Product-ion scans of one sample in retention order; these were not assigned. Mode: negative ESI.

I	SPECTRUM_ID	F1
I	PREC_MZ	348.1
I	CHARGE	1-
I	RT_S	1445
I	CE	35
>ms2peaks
207.0 ... 960
208.1 ... 42
290.8 ... 282
304.0 ... 999
305.0 ... 75
//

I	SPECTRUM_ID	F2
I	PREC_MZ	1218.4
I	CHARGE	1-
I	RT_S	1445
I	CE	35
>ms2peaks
384.9 ... 116
427.2 ... 134
692.9 ... 628
694.0 ... 174
752.9 ... 784
753.9 ... 207
795.1 ... 349
796.1 ... 140
837.0 ... 455
855.0 ... 532
915.0 ... 999
916.1 ... 227
957.1 ... 222
998.9 ... 154
999.9 ... 174
1017.1 ... 276
1077.0 ... 930
1078.1 ... 349
//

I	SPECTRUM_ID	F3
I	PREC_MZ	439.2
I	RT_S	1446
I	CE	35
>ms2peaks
160.8 ... 40
218.9 ... 464
287.0 ... 48
393.1 ... 999
394.0 ... 189
403.1 ... 32
//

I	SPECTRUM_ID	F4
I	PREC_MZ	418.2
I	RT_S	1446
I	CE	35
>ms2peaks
206.9 ... 168
208.0 ... 172
209.0 ... 64
256.0 ... 37
257.1 ... 32
275.9 ... 48
303.2 ... 35
304.2 ... 87
305.1 ... 238
306.0 ... 64
348.9 ... 999
349.8 ... 175
350.9 ... 752
370.8 ... 40
379.6 ... 36
400.2 ... 118
//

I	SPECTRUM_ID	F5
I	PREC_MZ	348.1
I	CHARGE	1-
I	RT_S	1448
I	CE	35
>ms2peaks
207.0 ... 925
208.1 ... 31
291.0 ... 242
304.0 ... 999
305.0 ... 57
//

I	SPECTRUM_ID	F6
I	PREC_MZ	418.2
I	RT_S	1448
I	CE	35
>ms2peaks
207.1 ... 124
208.1 ... 181
209.1 ... 95
275.9 ... 53
304.1 ... 74
305.1 ... 237
306.0 ... 65
348.9 ... 999
349.8 ... 226
350.9 ... 560
371.0 ... 35
400.2 ... 108
401.2 ... 42
//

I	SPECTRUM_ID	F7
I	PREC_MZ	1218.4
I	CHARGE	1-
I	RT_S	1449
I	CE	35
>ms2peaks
385.0 ... 73
692.8 ... 417
693.8 ... 137
752.8 ... 561
753.8 ... 202
795.0 ... 284
837.0 ... 304
855.0 ... 363
856.0 ... 105
914.9 ... 633
916.0 ... 231
957.1 ... 288
999.0 ... 259
1000.0 ... 85
1017.1 ... 226
1018.1 ... 68
1077.0 ... 999
1078.0 ... 343
//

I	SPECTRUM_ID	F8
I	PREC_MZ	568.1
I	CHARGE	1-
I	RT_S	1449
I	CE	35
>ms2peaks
207.1 ... 79
218.9 ... 51
304.1 ... 170
341.1 ... 41
347.8 ... 999
358.8 ... 42
405.1 ... 43
406.1 ... 32
500.2 ... 35
520.9 ... 108
523.1 ... 35
//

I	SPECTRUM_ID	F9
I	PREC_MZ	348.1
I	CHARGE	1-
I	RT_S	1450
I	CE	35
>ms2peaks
207.0 ... 954
208.1 ... 43
290.8 ... 276
304.0 ... 999
305.1 ... 57
//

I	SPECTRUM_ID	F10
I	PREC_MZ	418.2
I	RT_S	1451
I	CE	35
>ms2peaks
207.0 ... 153
208.1 ... 192
209.1 ... 59
256.1 ... 44
256.9 ... 41
303.2 ... 31
304.4 ... 48
305.1 ... 224
306.1 ... 109
307.1 ... 32
348.8 ... 999
350.1 ... 253
350.8 ... 520
371.0 ... 32
400.1 ... 106
401.2 ... 70
//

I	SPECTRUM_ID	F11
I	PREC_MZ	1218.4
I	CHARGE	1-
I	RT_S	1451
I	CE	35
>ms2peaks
427.1 ... 115
693.0 ... 514
693.9 ... 106
752.8 ... 514
754.0 ... 232
795.0 ... 304
836.9 ... 287
854.9 ... 441
855.9 ... 171
915.0 ... 690
916.0 ... 236
957.0 ... 369
999.0 ... 256
1000.1 ... 108
1017.1 ... 229
1018.0 ... 105
1077.0 ... 999
1078.0 ... 333
//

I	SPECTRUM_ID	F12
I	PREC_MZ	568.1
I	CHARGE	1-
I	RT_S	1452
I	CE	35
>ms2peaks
207.1 ... 165
218.8 ... 32
304.0 ... 133
341.2 ... 47
347.1 ... 32
347.8 ... 999
405.0 ... 31
465.4 ... 32
485.0 ... 30
499.9 ... 39
508.6 ... 32
519.9 ... 31
520.8 ... 151
521.7 ... 107
522.9 ... 32
524.1 ... 36
//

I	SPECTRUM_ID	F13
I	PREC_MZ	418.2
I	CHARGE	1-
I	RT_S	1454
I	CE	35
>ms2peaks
207.0 ... 112
208.0 ... 209
209.1 ... 76
256.2 ... 48
257.1 ... 40
304.0 ... 67
305.1 ... 192
306.0 ... 87
348.8 ... 999
349.8 ... 176
350.9 ... 618
370.9 ... 43
372.9 ... 39
400.0 ... 166
401.2 ... 61
//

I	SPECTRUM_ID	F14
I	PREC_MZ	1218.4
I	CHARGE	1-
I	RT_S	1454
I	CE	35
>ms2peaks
385.0 ... 179
693.0 ... 392
694.0 ... 256
752.8 ... 909
753.9 ... 308
795.1 ... 443
836.8 ... 217
855.0 ... 717
856.0 ... 238
915.0 ... 875
916.1 ... 323
957.2 ... 259
958.2 ... 252
999.1 ... 394
1017.1 ... 269
1018.0 ... 147
1077.1 ... 999
1078.1 ... 430
//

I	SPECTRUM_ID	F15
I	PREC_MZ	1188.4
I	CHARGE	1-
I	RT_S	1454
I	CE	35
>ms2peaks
662.9 ... 342
663.8 ... 81
722.8 ... 541
723.9 ... 141
765.1 ... 155
765.9 ... 89
806.9 ... 190
807.9 ... 62
824.9 ... 274
884.9 ... 999
885.9 ... 192
927.3 ... 99
928.2 ... 69
968.9 ... 186
987.0 ... 102
988.0 ... 51
1047.0 ... 875
1048.1 ... 284
//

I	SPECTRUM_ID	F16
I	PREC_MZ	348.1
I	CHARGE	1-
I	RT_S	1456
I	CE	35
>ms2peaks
207.0 ... 999
208.0 ... 42
290.9 ... 275
304.0 ... 947
305.1 ... 53
//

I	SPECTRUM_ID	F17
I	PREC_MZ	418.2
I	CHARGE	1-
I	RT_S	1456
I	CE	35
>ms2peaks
207.0 ... 129
208.1 ... 143
209.0 ... 50
257.1 ... 46
304.1 ... 34
305.0 ... 190
306.1 ... 56
348.8 ... 999
349.8 ... 84
350.9 ... 547
370.9 ... 62
373.0 ... 43
400.2 ... 138
//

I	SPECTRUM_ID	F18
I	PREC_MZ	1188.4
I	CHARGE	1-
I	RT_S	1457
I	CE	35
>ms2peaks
662.9 ... 488
663.9 ... 119
722.9 ... 601
724.0 ... 199
765.1 ... 160
806.4 ... 58
807.1 ... 151
808.1 ... 81
825.0 ... 397
826.0 ... 85
885.0 ... 719
886.1 ... 217
927.2 ... 84
969.0 ... 188
986.9 ... 365
988.0 ... 115
1047.1 ... 999
1048.0 ... 390
//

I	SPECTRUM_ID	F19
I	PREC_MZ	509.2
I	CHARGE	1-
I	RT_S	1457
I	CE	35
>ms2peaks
463.0 ... 999
464.1 ... 234
//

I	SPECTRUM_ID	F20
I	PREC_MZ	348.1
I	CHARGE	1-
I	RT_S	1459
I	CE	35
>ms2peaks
206.9 ... 999
207.9 ... 43
278.9 ... 32
290.9 ... 291
304.0 ... 949
305.1 ... 53
//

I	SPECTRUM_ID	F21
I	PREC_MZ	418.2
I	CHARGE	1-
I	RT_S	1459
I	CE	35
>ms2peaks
207.0 ... 116
208.0 ... 203
208.9 ... 56
256.2 ... 35
257.1 ... 37
304.1 ... 47
305.0 ... 200
306.1 ... 79
348.8 ... 999
350.0 ... 175
350.8 ... 472
370.9 ... 53
400.2 ... 130
//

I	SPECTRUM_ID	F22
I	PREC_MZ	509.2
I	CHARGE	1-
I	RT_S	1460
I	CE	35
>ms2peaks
463.1 ... 999
464.1 ... 252
//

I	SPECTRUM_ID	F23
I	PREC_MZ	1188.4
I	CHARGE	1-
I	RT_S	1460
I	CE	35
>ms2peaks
385.1 ... 104
663.1 ... 575
664.0 ... 145
722.8 ... 602
723.9 ... 84
765.1 ... 312
807.0 ... 184
825.0 ... 362
885.0 ... 852
886.0 ... 244
927.2 ... 147
928.1 ... 77
969.0 ... 207
970.0 ... 69
987.0 ... 371
988.2 ... 58
1047.0 ... 999
1048.0 ... 334
//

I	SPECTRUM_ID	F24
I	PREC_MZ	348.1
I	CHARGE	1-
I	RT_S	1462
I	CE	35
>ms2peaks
207.0 ... 942
290.8 ... 271
304.0 ... 999
305.1 ... 44
//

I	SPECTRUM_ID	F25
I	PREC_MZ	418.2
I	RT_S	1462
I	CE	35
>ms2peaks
207.1 ... 123
208.0 ... 183
208.8 ... 66
209.8 ... 33
256.2 ... 84
257.2 ... 39
275.8 ... 36
304.4 ... 60
305.1 ... 234
306.1 ... 78
307.1 ... 36
348.9 ... 999
349.9 ... 127
350.9 ... 455
373.3 ... 35
400.1 ... 110
401.0 ... 52
//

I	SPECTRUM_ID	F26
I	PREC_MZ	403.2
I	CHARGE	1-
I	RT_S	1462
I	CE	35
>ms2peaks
197.0 ... 87
241.0 ... 999
242.1 ... 104
343.0 ... 37
//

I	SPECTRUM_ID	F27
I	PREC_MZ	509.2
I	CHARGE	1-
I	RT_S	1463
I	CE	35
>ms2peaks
450.8 ... 39
463.1 ... 999
464.1 ... 263
//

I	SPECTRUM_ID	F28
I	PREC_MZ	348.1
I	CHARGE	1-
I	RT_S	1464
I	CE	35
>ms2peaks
207.0 ... 972
278.9 ... 33
290.8 ... 277
304.0 ... 999
305.2 ... 49
//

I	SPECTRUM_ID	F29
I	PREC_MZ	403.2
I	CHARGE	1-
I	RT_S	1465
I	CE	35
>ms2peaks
197.2 ... 90
241.0 ... 999
242.1 ... 120
//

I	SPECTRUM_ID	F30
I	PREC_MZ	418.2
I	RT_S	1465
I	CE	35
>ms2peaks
206.9 ... 134
208.0 ... 137
209.0 ... 33
304.4 ... 72
305.1 ... 202
306.0 ... 88
348.8 ... 999
349.8 ... 175
350.9 ... 587
370.9 ... 37
371.7 ... 33
400.2 ... 150
//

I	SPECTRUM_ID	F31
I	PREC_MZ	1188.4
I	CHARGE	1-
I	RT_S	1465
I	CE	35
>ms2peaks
385.2 ... 97
663.0 ... 418
663.9 ... 138
722.9 ... 534
723.9 ... 174
765.2 ... 243
807.0 ... 199
808.0 ... 69
824.9 ... 305
825.8 ... 101
884.9 ... 847
886.0 ... 219
927.1 ... 175
969.0 ... 258
987.0 ... 313
988.2 ... 124
1047.0 ... 999
1048.2 ... 320
//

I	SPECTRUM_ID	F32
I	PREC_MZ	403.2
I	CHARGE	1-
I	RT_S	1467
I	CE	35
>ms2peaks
197.1 ... 100
241.0 ... 999
242.1 ... 83
//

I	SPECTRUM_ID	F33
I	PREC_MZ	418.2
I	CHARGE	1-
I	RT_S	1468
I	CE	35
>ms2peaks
207.0 ... 129
207.9 ... 193
209.1 ... 69
304.2 ... 56
305.1 ... 203
306.1 ... 104
348.9 ... 999
349.9 ... 207
350.8 ... 521
371.0 ... 32
400.3 ... 150
401.2 ... 50
//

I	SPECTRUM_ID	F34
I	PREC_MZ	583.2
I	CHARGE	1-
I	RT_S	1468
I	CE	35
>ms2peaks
179.0 ... 329
357.0 ... 90
402.9 ... 38
421.2 ... 51
446.5 ... 47
476.6 ... 78
500.1 ... 48
506.6 ... 47
513.7 ... 46
514.8 ... 219
535.1 ... 78
535.7 ... 107
536.5 ... 999
537.9 ... 192
539.1 ... 97
540.3 ... 60
562.9 ... 49
572.3 ... 60
//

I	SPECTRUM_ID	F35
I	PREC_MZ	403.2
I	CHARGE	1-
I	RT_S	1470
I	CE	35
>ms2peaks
197.0 ... 84
241.0 ... 999
242.1 ... 86
//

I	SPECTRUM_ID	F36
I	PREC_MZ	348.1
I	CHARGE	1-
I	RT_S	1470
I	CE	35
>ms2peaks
207.0 ... 999
208.1 ... 33
290.8 ... 283
304.0 ... 960
305.0 ... 45
//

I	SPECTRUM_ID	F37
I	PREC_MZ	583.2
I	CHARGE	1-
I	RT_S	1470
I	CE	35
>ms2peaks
178.9 ... 332
353.0 ... 40
357.0 ... 146
407.2 ... 79
417.0 ... 40
446.6 ... 181
447.8 ... 41
476.6 ... 49
499.8 ... 55
513.6 ... 88
514.7 ... 129
516.2 ... 59
535.4 ... 95
536.4 ... 999
537.2 ... 236
538.0 ... 69
540.1 ... 119
550.5 ... 41
//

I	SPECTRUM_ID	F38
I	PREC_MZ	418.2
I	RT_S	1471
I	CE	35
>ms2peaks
207.1 ... 144
208.0 ... 185
209.0 ... 97
257.0 ... 49
275.8 ... 54
276.8 ... 35
304.0 ... 31
305.1 ... 281
306.1 ... 53
348.8 ... 999
349.9 ... 197
351.0 ... 596
370.9 ... 64
372.8 ... 30
387.1 ... 32
400.2 ... 105
//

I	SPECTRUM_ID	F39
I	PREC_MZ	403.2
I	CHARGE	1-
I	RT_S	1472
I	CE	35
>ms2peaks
197.0 ... 91
241.0 ... 999
242.0 ... 100
//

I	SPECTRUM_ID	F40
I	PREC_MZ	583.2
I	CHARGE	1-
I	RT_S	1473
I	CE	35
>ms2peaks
178.4 ... 65
179.1 ... 358
225.0 ... 119
357.0 ... 117
402.9 ... 54
481.2 ... 47
493.6 ... 44
505.9 ... 73
506.6 ... 64
513.3 ... 122
514.7 ... 372
522.8 ... 44
526.0 ... 63
536.0 ... 334
536.9 ... 999
538.1 ... 210
540.1 ... 287
549.2 ... 49
//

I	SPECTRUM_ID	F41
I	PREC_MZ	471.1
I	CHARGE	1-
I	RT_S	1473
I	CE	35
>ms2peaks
263.0 ... 999
264.0 ... 90
305.1 ... 62
403.0 ... 162
404.0 ... 32
424.6 ... 143
//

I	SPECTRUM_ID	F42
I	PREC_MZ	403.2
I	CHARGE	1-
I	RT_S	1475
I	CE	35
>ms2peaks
197.0 ... 96
241.0 ... 999
242.1 ... 104
//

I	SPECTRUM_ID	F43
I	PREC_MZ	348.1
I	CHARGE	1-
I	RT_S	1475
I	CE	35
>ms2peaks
207.0 ... 966
208.1 ... 45
290.9 ... 264
304.0 ... 999
305.2 ... 44
//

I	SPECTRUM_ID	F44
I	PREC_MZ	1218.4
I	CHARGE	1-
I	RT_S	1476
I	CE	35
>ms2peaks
385.0 ... 172
692.9 ... 663
752.8 ... 681
754.0 ... 183
795.0 ... 416
796.1 ... 136
836.9 ... 344
838.0 ... 132
855.0 ... 442
914.9 ... 862
916.0 ... 297
957.1 ... 347
999.0 ... 392
1000.0 ... 185
1017.0 ... 319
1018.1 ... 141
1077.0 ... 999
1078.1 ... 321
//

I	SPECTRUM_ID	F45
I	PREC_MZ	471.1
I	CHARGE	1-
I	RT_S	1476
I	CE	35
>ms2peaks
263.0 ... 999
264.1 ... 131
305.0 ... 57
403.0 ... 171
404.0 ... 30
424.0 ... 39
424.8 ... 109
//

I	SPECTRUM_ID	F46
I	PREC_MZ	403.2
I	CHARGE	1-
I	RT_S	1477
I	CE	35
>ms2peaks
197.0 ... 99
241.1 ... 999
242.1 ... 98
//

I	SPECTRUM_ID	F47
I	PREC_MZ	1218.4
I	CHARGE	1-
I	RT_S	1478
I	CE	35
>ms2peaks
385.0 ... 112
427.1 ... 108
692.9 ... 627
693.9 ... 169
752.9 ... 606
753.9 ... 178
795.1 ... 398
836.9 ... 305
838.0 ... 93
854.9 ... 458
855.9 ... 136
915.0 ... 790
916.1 ... 268
957.1 ... 299
999.0 ... 288
1017.0 ... 284
1077.0 ... 999
1078.1 ... 419
//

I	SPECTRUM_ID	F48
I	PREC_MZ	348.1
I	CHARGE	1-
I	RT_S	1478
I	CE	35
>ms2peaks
207.0 ... 999
290.8 ... 291
304.0 ... 948
305.1 ... 42
//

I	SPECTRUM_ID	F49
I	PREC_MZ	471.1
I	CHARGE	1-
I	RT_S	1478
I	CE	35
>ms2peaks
263.0 ... 999
264.0 ... 91
305.0 ... 70
403.0 ... 192
423.9 ... 41
424.8 ... 156
//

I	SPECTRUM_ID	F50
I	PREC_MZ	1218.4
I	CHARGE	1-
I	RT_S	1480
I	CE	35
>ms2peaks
384.9 ... 132
692.9 ... 665
693.9 ... 188
752.8 ... 559
753.9 ... 201
795.0 ... 310
796.0 ... 142
837.0 ... 273
855.0 ... 561
914.9 ... 916
916.0 ... 316
957.1 ... 264
958.2 ... 134
999.1 ... 267
1000.2 ... 118
1017.0 ... 267
1077.0 ... 999
1078.0 ... 350
//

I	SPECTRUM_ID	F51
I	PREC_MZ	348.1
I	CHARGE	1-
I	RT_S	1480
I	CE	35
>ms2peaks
207.0 ... 935
208.1 ... 55
290.8 ... 249
304.0 ... 999
305.0 ... 60
//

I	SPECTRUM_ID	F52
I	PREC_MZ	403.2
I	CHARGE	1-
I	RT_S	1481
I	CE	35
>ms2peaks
196.9 ... 84
241.0 ... 999
242.1 ... 109
343.0 ... 41
//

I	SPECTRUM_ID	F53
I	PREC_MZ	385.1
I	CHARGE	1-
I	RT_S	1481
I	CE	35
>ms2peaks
223.0 ... 165
247.0 ... 34
265.0 ... 843
266.1 ... 80
277.1 ... 61
295.0 ... 999
296.0 ... 86
325.0 ... 616
326.0 ... 67
347.9 ... 159
366.9 ... 73
//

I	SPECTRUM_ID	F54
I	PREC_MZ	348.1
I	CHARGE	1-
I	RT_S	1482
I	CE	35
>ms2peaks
207.0 ... 999
208.1 ... 51
278.9 ... 31
290.9 ... 273
304.0 ... 963
304.9 ... 66
//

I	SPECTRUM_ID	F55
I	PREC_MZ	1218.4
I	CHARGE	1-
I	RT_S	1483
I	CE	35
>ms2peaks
385.1 ... 84
427.2 ... 166
692.9 ... 647
694.1 ... 115
752.8 ... 566
754.0 ... 144
795.1 ... 465
837.0 ... 207
854.9 ... 444
856.0 ... 127
914.9 ... 656
916.0 ... 248
957.1 ... 281
958.2 ... 75
999.0 ... 258
1017.0 ... 274
1077.1 ... 999
1078.2 ... 371
//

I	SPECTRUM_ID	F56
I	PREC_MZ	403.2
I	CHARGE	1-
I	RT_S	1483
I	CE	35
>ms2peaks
197.1 ... 87
241.0 ... 999
242.1 ... 92
343.0 ... 37
356.9 ... 31
//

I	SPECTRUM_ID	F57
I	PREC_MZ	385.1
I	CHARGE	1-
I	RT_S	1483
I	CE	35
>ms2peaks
223.0 ... 173
247.0 ... 61
265.0 ... 999
266.1 ... 91
277.2 ... 61
295.0 ... 992
296.1 ... 163
325.0 ... 766
326.0 ... 108
347.8 ... 144
349.0 ... 35
366.9 ... 61
//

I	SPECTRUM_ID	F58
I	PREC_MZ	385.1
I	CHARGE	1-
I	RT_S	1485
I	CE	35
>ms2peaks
223.0 ... 167
247.1 ... 56
265.0 ... 919
266.1 ... 89
277.0 ... 55
295.0 ... 999
296.1 ... 111
325.0 ... 658
326.0 ... 92
347.9 ... 88
367.1 ... 76
//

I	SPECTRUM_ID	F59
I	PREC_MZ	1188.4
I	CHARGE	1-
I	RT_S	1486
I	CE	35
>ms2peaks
367.1 ... 62
663.0 ... 336
663.9 ... 129
722.8 ... 657
724.0 ... 168
765.1 ... 201
766.1 ... 59
807.0 ... 271
807.9 ... 63
824.9 ... 329
826.1 ... 63
885.0 ... 999
886.0 ... 227
927.1 ... 117
969.0 ... 166
987.0 ... 171
1047.0 ... 940
1048.1 ... 365
//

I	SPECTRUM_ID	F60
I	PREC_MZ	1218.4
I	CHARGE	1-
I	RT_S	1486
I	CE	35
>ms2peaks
385.0 ... 138
427.0 ... 108
692.9 ... 534
693.7 ... 134
752.8 ... 576
795.1 ... 357
837.1 ... 215
854.9 ... 356
855.9 ... 104
915.0 ... 650
916.0 ... 154
957.0 ... 280
958.0 ... 79
999.1 ... 288
1017.0 ... 260
1018.2 ... 86
1077.0 ... 999
1078.1 ... 344
//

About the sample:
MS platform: Thermo Scientific LTQ FT
